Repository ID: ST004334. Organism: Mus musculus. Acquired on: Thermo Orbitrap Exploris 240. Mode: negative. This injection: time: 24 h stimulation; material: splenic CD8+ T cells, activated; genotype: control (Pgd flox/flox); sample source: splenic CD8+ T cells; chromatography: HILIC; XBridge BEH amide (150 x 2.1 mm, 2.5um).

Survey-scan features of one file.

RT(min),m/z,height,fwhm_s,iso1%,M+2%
8.21,423.060,5.6e4,12,-,-
8.21,214.833,5.5e4,29,-,-
8.21,202.041,4.9e4,20,-,-
8.21,707.183,4.8e4,16,-,-
8.21,263.059,4.2e4,17,-,-
8.21,925.740,4.1e4,16,-,-
8.22,87.009,6.1e5,32,-,-
8.22,132.868,4.8e5,47,-,-
8.22,229.135,4.7e5,12,19,-
8.22,685.201,4.6e5,40,43,8
8.22,227.691,3.9e5,11,-,-
8.22,189.046,2.7e5,24,-,-
8.22,379.095,2.2e5,9,17,-
8.22,273.125,1.6e5,12,17,-
8.22,441.070,9.6e4,14,-,-
8.22,703.212,9.6e4,9,49,-
8.22,174.956,7.9e4,16,-,-
8.22,190.072,7.5e4,8,-,-
8.22,188.093,5.9e4,11,-,-
8.22,399.058,4.7e4,16,-,-
8.22,165.022,4.2e4,18,-,-
8.22,330.037,4.0e4,20,-,-
8.22,667.191,3.7e4,13,-,-
8.24,130.051,5.0e5,8,-,-
8.24,334.095,2.6e5,15,-,-
8.24,89.029,1.8e5,16,-,-
8.24,251.059,1.3e5,49,-,-
8.24,201.088,1.1e5,10,-,-
8.24,129.019,9.0e4,10,-,-
8.24,287.058,8.5e4,7,-,-
8.24,89.037,7.7e4,8,-,-
8.24,114.936,6.2e4,22,-,-
8.24,725.194,6.1e4,10,-,-
8.24,89.011,5.9e4,14,-,-
8.24,369.067,5.5e4,8,-,-
8.24,316.997,5.2e4,13,-,-
8.24,161.046,4.5e4,51,-,-
8.24,76.779,4.0e4,11,-,-
8.26,103.040,5.6e5,13,4,-
8.26,123.902,4.8e5,39,-,-
8.26,243.081,1.4e5,19,-,-
8.26,263.094,1.4e5,14,-,-
8.26,163.018,1.4e5,8,-,-
8.26,291.098,1.4e5,15,22,-
8.26,315.125,1.3e5,7,-,-
8.26,190.044,8.3e4,8,-,-
8.26,592.195,5.7e4,6,-,-
8.26,177.077,5.5e4,146,-,-
8.26,389.056,5.1e4,18,-,-
8.26,234.049,5.1e4,9,-,-
8.26,116.035,4.4e4,8,-,-
8.26,211.082,4.0e4,17,-,-
8.26,262.098,3.7e4,13,-,-
8.28,316.121,5.7e5,7,12,-
8.28,147.045,4.4e5,5,-,-
8.28,201.058,3.1e5,8,11,-
8.28,155.010,1.3e5,16,-,-
8.28,165.077,1.3e5,7,-,-
8.28,134.866,1.2e5,31,-,-
8.28,218.096,1.2e5,6,-,-
8.28,570.213,1.2e5,6,27,-
8.28,552.202,8.4e4,6,-,-
8.28,200.061,8.4e4,7,-,-
8.28,286.091,8.2e4,11,19,-
8.28,435.197,4.4e4,10,-,-
8.28,122.976,4.2e4,14,-,-
8.28,219.101,4.0e4,6,-,-
8.28,318.029,3.6e4,6,-,-
8.28,382.127,3.5e4,4,-,-
8.29,136.863,1.1e5,6,-,-
8.29,146.082,4.2e4,13,-,-
8.29,168.948,3.6e4,13,-,-
8.31,254.080,5.9e5,11,8,32
8.31,88.041,5.4e5,11,-,-
8.31,322.077,1.1e5,12,14,23
8.31,188.972,7.3e4,16,-,-
8.31,445.199,5.0e4,7,-,-
8.31,321.081,3.6e4,12,-,-
8.33,281.099,1.8e5,11,-,-
8.33,353.966,6.9e4,10,-,-
8.33,351.969,5.2e4,8,-,-
8.33,276.062,5.1e4,12,-,-
8.33,240.085,5.0e4,12,-,-
8.33,184.961,3.7e4,17,-,-
8.35,219.101,4.2e4,16,-,-
8.35,300.106,4.1e4,18,-,-
8.37,146.046,4.8e4,12,-,-
8.37,364.122,3.6e4,13,-,-
8.38,216.088,3.7e5,16,8,-
8.38,370.135,2.6e5,7,16,-
8.38,271.070,8.4e4,14,-,-
8.38,225.065,6.3e4,17,-,-
8.38,150.023,3.8e4,10,-,-
8.40,232.059,9.5e4,14,-,-
8.40,182.964,5.4e4,25,-,-
8.40,173.008,5.2e4,7,-,-
8.40,285.086,4.8e4,18,-,-
8.40,261.041,3.8e4,12,-,-
8.42,204.064,5.5e4,22,-,-
8.42,326.018,4.3e4,15,-,-
8.44,127.001,4.5e5,21,3,-
8.44,202.987,1.2e5,26,-,-
8.44,331.012,4.1e4,17,-,-
8.46,101.024,2.7e5,32,-,-
8.46,155.874,5.7e4,94,-,-
8.46,340.032,4.7e4,20,-,-
8.46,164.068,4.7e4,9,-,-
8.46,297.939,3.6e4,17,-,-
8.48,187.010,4.3e4,24,-,-
8.48,299.936,4.3e4,17,-,-
8.48,179.038,3.9e4,14,-,-
8.48,149.046,3.8e4,15,-,-
8.50,136.007,1.8e5,10,-,-
8.50,212.023,1.0e5,10,-,-
8.50,246.075,8.2e4,24,-,-
8.50,222.030,3.5e4,21,-,-
8.52,94.981,4.8e5,15,-,-
8.54,160.062,4.5e5,10,6,-
8.56,130.087,6.8e5,4,-,-
8.56,116.035,9.7e4,14,-,-
8.61,94.981,4.8e5,5,-,-
8.61,170.833,2.2e5,21,5,43
8.61,144.067,1.8e5,11,6,-
8.61,168.836,1.4e5,20,-,-
8.61,142.051,9.3e4,11,-,-
8.61,196.994,7.9e4,30,-,-
8.61,116.973,4.1e4,21,-,-
8.61,174.829,4.0e4,20,-,-
8.63,146.046,7.0e5,4,-,-
8.63,74.025,5.6e4,25,-,-
8.63,176.056,5.1e4,11,-,-
8.67,102.020,5.0e5,4,3,-
8.67,217.003,3.0e5,30,-,-
8.67,198.075,4.2e4,22,-,-
8.69,144.030,1.8e5,16,-,-
8.69,136.863,1.1e5,15,-,-
8.71,102.020,6.7e5,7,2,-
8.71,134.865,4.6e5,7,-,-
8.71,132.868,4.6e5,16,-,-
8.71,75.009,2.2e5,18,-,-
8.71,126.020,8.8e4,13,-,-
8.71,147.049,8.3e4,10,12,-
8.73,246.981,3.7e4,23,-,-
8.75,188.939,1.5e5,23,-,-
8.75,181.009,7.5e4,22,-,-
8.75,204.913,6.1e4,22,-,-
8.75,270.942,4.4e4,22,-,-
8.75,100.986,3.7e4,25,-,-
8.77,94.981,5.7e5,16,-,-
8.77,172.958,2.2e5,27,-,-
8.77,99.006,2.0e5,24,-,-
8.77,204.971,9.0e4,22,-,-
8.77,194.046,8.0e4,13,-,-
8.77,228.932,6.5e4,24,-,-
8.77,283.164,5.2e4,11,-,-
8.77,154.947,3.8e4,26,-,-
8.77,194.906,3.6e4,31,-,-
8.79,157.025,4.8e4,8,-,-
8.81,182.032,8.8e4,8,-,-
8.82,121.030,4.5e5,40,-,-
8.82,211.001,1.1e5,10,-,-
8.82,255.982,7.0e4,4,-,-
8.82,190.010,6.4e4,4,-,-
8.84,311.044,1.3e5,47,-,-
8.84,217.083,5.1e4,8,-,-
8.84,391.134,4.2e4,7,-,-
8.86,382.116,1.2e5,11,-,-
8.86,384.114,6.1e4,9,-,-
8.86,180.957,3.9e4,51,-,-
8.87,202.079,2.6e5,12,-,-
8.87,227.690,1.4e5,7,-,-
8.87,128.029,1.0e5,11,-,-
8.87,597.083,6.9e4,10,-,-
8.87,128.028,6.5e4,10,-,-
8.87,424.066,5.2e4,11,-,-
8.87,128.048,3.9e4,5,-,-
8.89,227.692,1.9e5,13,-,-
8.89,306.049,1.5e5,51,13,36
8.89,313.042,5.4e4,47,-,-
8.89,315.050,5.3e4,10,-,-
8.89,131.084,4.9e4,12,-,-
8.91,430.083,7.3e5,11,18,3
8.91,581.109,2.4e5,10,22,-
8.91,227.961,2.2e5,9,-,-
8.91,446.057,1.6e5,11,16,-
8.91,134.866,1.1e5,8,-,-
8.91,320.044,9.8e4,11,15,49
8.91,667.191,5.6e4,14,55,-
8.91,225.934,5.5e4,11,-,-
8.91,101.061,4.4e4,79,-,-
8.91,216.968,3.8e4,5,-,-
8.92,295.034,2.5e5,11,12,6
8.92,732.134,8.0e4,10,32,-
8.92,130.084,7.5e4,16,-,-
8.92,281.112,6.0e4,40,18,-
8.92,641.091,5.8e4,33,-,-
8.92,233.078,3.5e4,23,27,-
8.94,128.038,5.2e5,10,13,72
8.94,227.694,1.1e5,6,-,-
8.94,196.023,4.2e4,14,-,-
8.96,196.073,2.2e5,20,-,-
8.96,297.071,5.0e4,12,-,-
8.96,236.079,5.0e4,16,-,-
8.97,146.046,6.0e5,8,-,-
8.97,123.902,4.2e5,18,-,-
8.97,302.001,1.9e5,24,-,-
8.97,362.119,1.5e5,13,32,16
8.97,372.103,3.9e4,14,-,-
8.99,344.046,8.2e4,23,-,-
8.99,115.077,7.7e4,87,-,-
8.99,143.108,6.3e4,254,-,-
8.99,488.043,4.7e4,24,21,36
9.01,121.030,4.0e5,6,-,-
9.01,452.066,9.1e4,16,16,-
9.02,73.030,1.2e5,111,-,-
9.04,243.062,5.4e5,14,9,-
9.04,150.017,3.3e5,22,5,-
9.06,94.981,6.5e5,20,-,-
9.06,76.970,7.5e4,85,-,-
9.06,263.899,6.7e4,31,-,-
9.08,301.042,2.6e5,24,12,7
9.08,301.051,4.4e4,92,-,-
9.09,165.991,3.7e4,39,-,-
9.11,112.986,4.0e5,20,-,-
9.11,261.902,5.4e4,33,-,-
9.11,317.016,4.5e4,16,-,-
9.13,260.023,6.9e4,28,-,-
9.15,146.046,6.0e5,8,-,-
9.15,323.024,1.1e5,23,12,-
9.17,121.030,5.0e5,63,-,-
9.17,105.019,6.7e4,26,-,-
9.18,130.085,1.6e5,22,-,-
9.18,136.863,1.4e5,21,-,-
9.20,172.831,7.0e5,4,-,-
9.20,168.836,6.2e5,4,-,-
9.20,132.868,6.1e5,44,-,-
9.20,134.865,6.1e5,19,-,-
9.20,185.994,6.0e5,4,4,32
9.20,96.970,3.2e5,4,-,-
9.20,174.829,1.9e5,4,-,-
9.20,98.967,8.5e4,4,-,-
9.20,337.019,7.9e4,26,-,-
9.20,207.976,7.6e4,45,-,-
9.20,176.826,6.2e4,9,-,-
9.20,208.935,4.7e4,4,-,-
9.22,102.020,2.2e5,13,-,-
9.24,255.982,1.0e5,45,-,-
9.24,227.691,6.6e4,18,-,-
9.25,132.030,3.9e5,29,4,-
9.25,171.139,1.7e5,294,-,-
9.25,190.010,1.1e5,48,-,-
9.25,136.863,1.0e5,39,-,-
9.27,212.018,5.1e4,55,-,-
9.29,232.020,2.1e5,51,-,-
9.31,272.013,3.7e4,48,-,-
9.31,130.092,3.5e4,18,-,-
9.33,280.104,1.8e5,18,-,-
9.33,211.082,5.2e4,19,-,-
9.33,277.129,4.4e4,51,-,-
9.34,212.090,3.8e5,21,7,-
9.34,265.075,2.1e5,264,-,-
9.34,170.080,1.1e5,49,8,-
9.34,349.124,1.0e5,47,-,-
9.34,226.075,4.1e4,27,-,-
9.36,94.981,6.1e5,12,-,-
9.36,151.061,5.7e5,11,6,-
9.36,119.017,2.4e5,27,-,-
9.36,259.119,5.5e4,97,-,-
9.36,283.164,5.2e4,15,18,-
9.38,147.947,1.0e5,85,-,-
9.38,187.042,4.6e4,7,-,-
9.40,187.038,4.4e4,19,-,-
9.42,112.986,3.5e5,15,-,-
9.42,130.091,8.8e4,14,-,-
9.44,172.958,1.3e5,45,-,-
9.46,342.095,5.0e4,30,38,-
9.46,149.945,4.5e4,87,-,-
9.48,94.981,5.9e5,17,-,-
9.48,256.059,7.1e4,25,-,-
9.48,187.042,6.1e4,5,-,-
9.54,188.939,1.1e5,25,-,-
9.54,196.994,5.7e4,42,-,-
9.54,181.009,4.9e4,35,-,-
9.54,194.906,3.8e4,31,-,-
9.56,125.900,1.9e5,55,-,-
9.58,299.068,6.2e4,28,9,-
9.58,204.913,3.5e4,30,-,-
9.60,230.047,8.4e4,22,-,-
9.60,204.971,5.5e4,27,-,-
9.62,134.865,2.8e5,18,-,-
9.64,179.038,7.4e4,96,-,-
9.64,188.036,5.4e4,21,-,-
9.68,179.056,2.5e5,5,-,-
9.68,176.984,3.6e4,52,-,-
9.72,71.014,1.0e5,7,-,-
9.76,123.902,4.0e5,18,-,-
9.76,263.899,6.6e4,16,-,-
9.76,227.690,6.3e4,7,-,-
9.76,87.020,4.8e4,24,-,-
9.76,187.042,4.1e4,9,-,-
9.78,125.901,1.2e5,20,-,-
9.78,261.902,5.7e4,20,-,-
9.78,211.001,4.5e4,15,-,-
9.80,301.042,1.9e5,18,-,-
9.80,337.019,5.0e4,28,-,-
9.82,452.065,5.6e4,15,-,-
9.84,216.063,4.8e4,21,18,-
9.86,128.029,8.3e4,7,-,-
9.86,128.026,6.0e4,9,-,-
9.86,488.042,3.6e4,25,-,-
9.87,132.868,3.5e5,28,-,-
9.87,87.009,1.7e5,51,-,-
9.89,112.986,3.9e5,19,-,-
9.89,685.201,2.5e5,24,39,8
9.91,136.863,8.0e4,4,-,-
9.91,118.005,6.1e4,202,-,-
9.91,83.025,3.7e4,12,-,-
9.93,295.025,3.7e4,26,-,-
9.94,176.093,4.9e4,20,-,-
9.94,218.006,4.2e4,41,-,-
9.94,182.032,4.0e4,12,-,-
9.96,128.032,4.9e5,13,6,-
9.96,71.014,4.1e5,17,-,-
9.96,244.965,1.1e5,50,-,-
9.96,136.863,7.9e4,8,-,-
9.96,185.155,4.4e4,168,-,-
9.98,240.970,2.9e5,53,8,-
9.98,509.146,1.8e5,14,22,-
9.98,77.025,4.5e4,11,-,-
10.00,128.032,5.8e5,17,5,-
10.00,71.014,3.6e5,6,-,-
10.00,227.690,1.3e5,7,-,-
10.00,134.866,9.2e4,14,-,-
10.00,236.971,9.2e4,54,-,-
10.00,575.092,5.6e4,18,31,-
10.00,459.122,4.6e4,21,-,-
10.00,103.957,3.9e4,8,-,-
10.04,210.038,5.7e5,29,10,-
10.04,146.046,4.4e5,7,-,-
10.04,581.109,2.0e5,21,25,-
10.04,242.966,1.8e5,51,-,-
10.04,509.647,1.0e5,25,39,-
10.04,128.041,9.4e4,15,-,-
10.04,128.027,8.0e4,13,-,-
10.04,225.934,7.4e4,18,-,-
10.04,128.044,7.2e4,13,-,-
10.04,128.047,5.3e4,9,-,-
10.04,216.968,5.3e4,11,-,-
10.04,227.931,5.1e4,15,-,-
10.04,610.148,5.0e4,20,27,-
10.04,408.089,4.7e4,14,-,-
10.04,128.050,4.4e4,10,-,-
10.04,270.047,4.1e4,7,-,-
10.04,218.966,3.8e4,11,-,-
10.04,311.107,3.6e4,22,-,-
10.05,430.083,6.0e5,21,16,3
10.05,227.692,2.3e5,12,-,-
10.05,227.961,1.5e5,17,-,-
10.05,446.057,1.1e5,21,19,-
10.05,286.025,7.1e4,20,-,-
10.05,226.012,5.4e4,26,-,-
10.05,77.025,4.8e4,9,-,-
10.07,101.024,2.9e5,25,-,-
10.07,295.034,2.8e5,21,13,8
10.07,597.084,5.9e4,21,-,-
10.07,732.135,4.4e4,20,-,-
10.07,145.051,3.7e4,41,-,-
10.07,114.056,3.6e4,197,-,-
10.10,308.111,1.4e5,22,-,-
10.10,424.066,9.6e4,19,-,-
10.10,309.097,7.9e4,24,-,-
10.10,171.103,5.1e4,432,-,-
10.10,226.003,4.2e4,22,-,-
10.10,482.115,3.5e4,16,-,-
10.12,202.079,3.4e5,15,-,-
10.12,308.108,1.1e5,23,-,-
10.12,314.946,9.0e4,41,-,-
10.14,310.103,3.3e5,22,-,-
10.14,213.013,1.1e5,12,-,-
10.14,239.077,9.1e4,22,-,-
10.14,361.061,4.2e4,31,-,-
10.14,518.130,4.0e4,19,-,-
10.14,676.196,3.7e4,13,75,-
10.17,119.035,3.9e5,43,-,-
10.17,124.008,1.6e5,4,-,-
10.17,149.046,8.8e4,30,-,-
10.19,161.046,3.6e5,19,6,11
10.19,87.009,2.0e5,34,-,-
10.19,222.038,8.1e4,13,-,-
10.19,330.081,7.7e4,22,-,-
10.19,331.091,6.8e4,15,19,-
10.22,146.046,6.9e5,7,-,-
10.22,121.030,4.9e5,42,-,-
10.22,174.992,9.1e4,54,-,-
10.22,261.059,5.8e4,12,-,-
10.22,115.004,5.5e4,8,-,-
10.22,359.118,5.1e4,12,-,-
10.22,426.056,3.7e4,7,-,-
10.24,71.014,6.9e5,13,3,-
10.24,217.003,6.8e5,43,-,-
